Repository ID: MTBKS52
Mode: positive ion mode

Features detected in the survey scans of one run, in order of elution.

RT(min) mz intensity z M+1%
14.97 113.520 1.2e1 - -
14.98 622.646 1.9e1 - -
14.98 554.574 1.7e1 - -
14.98 454.456 1.3e1 - -
14.98 644.620 1.2e1 - -
14.98 685.669 6.1e0 - -
14.98 654.326 4.1e0 - -
14.98 548.530 2.2e1 - -
14.98 492.469 1.5e1 - -
14.98 600.553 1.3e1 - -
14.98 102.134 1.2e1 - -
14.99 564.560 2.0e1 - -
14.99 619.625 1.2e1 - -
14.99 207.013 6.1e0 - -
15.00 534.507 2.3e1 - -
15.01 144.990 3.9e1 - -
15.01 241.894 2.7e1 - -
15.01 532.500 1.8e1 - -
15.01 575.560 1.2e1 - -
15.01 504.489 8.1e0 - -
15.01 519.471 7.1e0 - -
15.01 149.947 4.1e0 - -
15.03 142.996 3.0e1 - -
15.03 634.636 2.0e1 - -
15.03 103.961 1.8e1 - -
15.03 182.197 1.6e1 - -
15.03 158.984 1.1e1 - -
15.03 629.594 9.2e0 - -
15.03 706.702 8.1e0 - -
15.03 111.283 6.1e0 - -
15.04 110.025 3.5e1 - -
15.04 526.552 2.1e1 - -
15.04 637.632 1.2e1 - -
15.04 562.540 2.9e1 - -
15.04 156.997 2.0e1 - -
15.04 648.642 1.5e1 - -
15.04 610.647 1.4e1 - -
15.04 452.419 1.2e1 - -
15.05 110.021 2.7e1 - -
15.05 651.679 1.2e1 - -
